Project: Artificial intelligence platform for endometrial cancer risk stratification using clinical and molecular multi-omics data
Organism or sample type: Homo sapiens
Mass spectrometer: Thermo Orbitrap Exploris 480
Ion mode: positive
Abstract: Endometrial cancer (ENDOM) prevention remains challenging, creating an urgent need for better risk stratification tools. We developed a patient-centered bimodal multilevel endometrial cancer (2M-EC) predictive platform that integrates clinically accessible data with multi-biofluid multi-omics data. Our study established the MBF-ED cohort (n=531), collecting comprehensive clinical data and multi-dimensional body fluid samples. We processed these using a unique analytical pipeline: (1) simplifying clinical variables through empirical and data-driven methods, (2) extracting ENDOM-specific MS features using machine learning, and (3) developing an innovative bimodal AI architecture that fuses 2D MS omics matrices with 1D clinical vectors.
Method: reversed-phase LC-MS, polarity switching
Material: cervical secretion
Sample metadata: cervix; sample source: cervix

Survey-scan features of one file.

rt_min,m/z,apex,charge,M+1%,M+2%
8.43,834.604,7.3e5,-,-,-
8.43,488.364,7.0e5,-,-,-
8.44,424.363,4.4e6,-,-,-
8.44,438.379,3.9e6,1,29,-
8.44,429.319,3.1e6,-,-,-
8.44,804.551,3.0e6,-,-,-
8.44,421.352,2.6e6,1,22,-
8.44,444.338,1.1e6,-,-,-
8.44,239.149,1.0e6,-,-,-
8.44,742.538,7.1e5,-,-,-
8.44,304.286,6.4e5,-,-,-
8.44,679.487,6.2e5,-,-,-
8.45,621.387,4.4e6,1,30,-
8.45,702.535,3.0e6,1,41,-
8.45,504.309,1.3e6,-,-,-
8.45,465.378,1.3e6,-,-,-
8.45,631.450,1.2e6,-,-,-
8.45,532.304,1.1e6,-,-,-
8.45,452.373,1.1e6,-,-,-
8.45,503.382,8.8e5,-,-,-
8.45,272.259,8.1e5,-,-,-
8.45,103.087,7.2e5,-,-,-
8.45,102.133,6.2e5,-,-,-
8.46,539.453,1.0e6,-,-,-
8.47,473.345,3.0e6,-,-,-
8.47,443.334,3.0e6,-,-,-
8.47,399.358,1.6e6,-,-,-
8.47,296.295,1.5e6,-,-,-
8.47,451.362,1.5e6,-,-,-
8.47,830.564,1.4e6,-,-,-
8.47,609.437,1.3e6,-,-,-
8.48,179.143,4.0e6,-,-,-
8.48,663.464,1.3e6,-,-,-
8.49,399.308,1.9e6,-,-,-
8.49,587.425,1.8e6,-,-,-
8.49,102.123,1.5e6,-,-,-
8.49,195.123,9.5e5,-,-,-
8.49,584.473,6.7e5,-,-,-
8.50,459.248,3.4e6,1,24,-
8.50,603.299,1.7e6,-,-,-
8.50,565.411,1.5e6,2,101,-
8.50,394.353,1.4e6,-,-,-
8.50,671.182,7.3e5,-,-,-
8.50,628.499,5.5e5,-,-,-
8.51,478.329,4.5e6,1,30,-
8.51,407.337,3.5e6,-,-,-
8.51,429.319,3.0e6,-,-,-
8.51,1013.655,2.9e6,-,-,-
8.51,534.296,2.2e6,-,-,-
8.51,269.259,1.7e6,-,-,-
8.51,554.393,1.2e6,-,-,-
8.53,377.326,3.2e6,-,-,-
8.53,531.274,2.3e6,-,-,-
8.53,619.439,1.9e6,-,-,-
8.53,700.813,1.6e6,-,-,-
8.53,596.356,1.5e6,-,-,-
8.53,790.585,9.8e5,-,-,-
8.53,590.330,9.1e5,-,-,-
8.54,543.397,2.1e6,2,50,-
8.54,594.377,2.1e6,-,-,-
8.54,685.804,1.6e6,3,118,-
8.54,589.327,1.4e6,-,-,-
8.54,572.371,1.2e6,-,-,-
8.54,352.321,7.6e5,-,-,-
8.54,115.136,6.8e5,-,-,-
8.56,485.290,3.7e6,1,41,-
8.56,543.343,3.6e6,-,-,-
8.56,575.413,3.6e6,1,37,-
8.56,671.128,2.3e6,3,100,-
8.56,521.384,2.1e6,2,67,-
8.56,319.299,6.3e5,-,-,-
8.57,363.310,3.6e6,-,-,-
8.57,550.350,3.2e6,-,-,-
8.57,84.081,3.2e6,-,-,-
8.57,385.292,2.0e6,-,-,-
8.57,311.126,1.7e6,-,-,-
8.57,380.337,1.5e6,-,-,-
8.57,333.300,8.5e5,-,-,-
8.57,143.154,7.3e5,-,-,-
8.57,683.567,6.6e5,-,-,-
8.57,306.307,6.4e5,-,-,-
8.57,697.546,5.2e5,-,-,-
8.58,656.453,2.6e6,3,89,-
8.58,299.062,2.0e6,-,-,-
8.58,223.064,1.8e6,-,-,-
8.58,681.552,9.6e5,-,-,-
8.58,355.070,8.8e5,-,-,-
8.58,132.144,6.4e5,-,-,-
8.58,261.222,6.3e5,-,-,-
8.59,499.371,2.4e6,-,-,-
8.59,641.777,2.3e6,3,147,-
8.59,313.274,1.8e6,-,-,-
8.59,485.265,1.0e6,-,-,-
8.59,1043.705,6.8e5,-,-,-
8.60,476.275,1.6e6,-,-,-
8.60,558.319,1.5e6,-,-,-
8.60,830.564,1.3e6,-,-,-
8.60,504.344,1.1e6,-,-,-
8.60,327.201,1.1e6,-,-,-
8.60,417.300,7.3e5,-,-,-
8.61,531.387,3.9e6,1,36,-
8.61,627.102,2.6e6,3,122,-
8.61,433.379,2.3e6,-,-,-
8.61,341.266,1.2e6,-,-,-
8.61,118.128,7.4e5,-,-,-
8.61,105.110,5.7e5,-,-,-
8.61,671.183,5.5e5,-,-,-
8.62,612.427,2.7e6,3,102,-
8.62,477.358,1.9e6,2,58,-
8.62,319.284,1.4e6,-,-,-
8.62,646.408,1.1e6,-,-,-
8.62,343.131,1.1e6,-,-,-
8.62,86.953,6.2e5,-,-,-
8.64,378.337,1.4e6,-,-,-
8.64,624.387,1.3e6,-,-,-
8.64,326.305,1.2e6,-,-,-
8.64,887.611,8.4e5,2,153,-
8.64,103.087,5.9e5,-,-,-
8.64,348.287,5.8e5,-,-,-
8.65,677.450,3.6e6,1,37,-
8.65,242.248,2.8e6,-,-,-
8.65,892.656,1.7e6,1,45,-
8.65,652.418,1.6e6,-,-,-
8.65,308.295,1.4e6,-,-,-
8.65,455.345,1.3e6,-,-,-
8.65,283.175,1.2e6,-,-,-
8.65,144.175,6.9e5,-,-,-
8.66,487.360,3.5e6,1,29,-
8.66,597.751,3.1e6,3,100,-
8.66,583.076,2.9e6,3,100,-
8.66,530.285,2.0e6,-,-,-
8.66,818.605,1.8e6,-,-,-
8.67,865.598,1.8e6,2,107,-
8.68,548.370,4.2e6,1,25,-
8.68,568.401,2.9e6,3,99,-
8.68,848.630,2.8e6,1,54,-
8.68,502.290,2.7e6,-,-,-
8.68,335.294,2.5e6,-,-,-
8.68,339.289,2.1e6,-,-,-
8.68,410.374,2.0e6,-,-,-
8.68,374.303,1.9e6,-,-,-
8.68,319.299,1.7e6,-,-,-
8.68,376.319,1.3e6,-,-,-
8.68,754.536,9.6e5,-,-,-
8.68,306.307,7.8e5,-,-,-
8.69,843.583,2.3e6,2,100,-
8.69,468.326,1.2e6,-,-,-
8.69,707.541,6.2e5,-,-,-
8.69,149.023,5.4e5,-,-,-
8.70,443.334,3.5e6,1,26,-
8.70,553.725,3.2e6,3,68,-
8.70,821.569,2.8e6,2,79,-
8.70,807.571,1.7e6,-,-,-
8.70,239.149,1.5e6,-,-,-
8.70,421.352,9.6e5,-,-,-
8.71,804.604,4.6e6,1,46,-
8.71,819.609,1.2e6,-,-,-
8.71,277.285,7.1e5,-,-,-
8.72,799.558,3.4e6,2,90,-
8.72,539.050,2.6e6,3,59,-
8.72,366.323,1.9e6,-,-,-
8.73,130.159,1.1e6,-,-,-
8.73,623.500,7.2e5,-,-,-
8.75,91.054,4.2e6,-,-,-
8.75,189.164,4.2e6,-,-,-
8.75,163.148,4.2e6,-,-,-
8.75,196.170,3.3e6,-,-,-
8.75,179.179,3.0e6,-,-,-
8.75,394.353,2.9e6,-,-,-
8.75,149.132,2.8e6,-,-,-
8.75,212.201,2.8e6,-,-,-
8.75,165.164,2.8e6,-,-,-
8.75,179.143,2.6e6,-,-,-
8.75,135.117,2.3e6,-,-,-
8.75,147.117,2.2e6,-,-,-
8.75,119.085,1.8e6,-,-,-
8.75,107.086,1.8e6,-,-,-
8.75,165.127,1.7e6,-,-,-
8.75,168.138,1.7e6,-,-,-
8.75,167.143,1.6e6,-,-,-
8.75,181.159,1.6e6,-,-,-
8.75,219.211,1.4e6,-,-,-
8.75,765.534,6.9e5,-,-,-
8.76,170.154,4.5e6,-,-,-
8.76,109.101,4.4e6,-,-,-
8.76,806.567,3.6e6,-,-,-
8.76,128.107,3.5e6,-,-,-
8.76,161.132,3.4e6,-,-,-
8.76,142.123,3.4e6,-,-,-
8.76,302.246,2.7e6,-,-,-
8.76,123.117,2.7e6,-,-,-
8.76,399.308,2.3e6,-,-,-
8.76,238.217,2.3e6,-,-,-
8.76,182.154,2.3e6,-,-,-
8.76,121.101,2.2e6,-,-,-
8.76,83.086,2.1e6,-,-,-
8.76,114.091,2.1e6,-,-,-
8.76,377.326,2.1e6,-,-,-
8.76,524.374,2.1e6,3,95,-
8.76,133.101,2.0e6,-,-,-
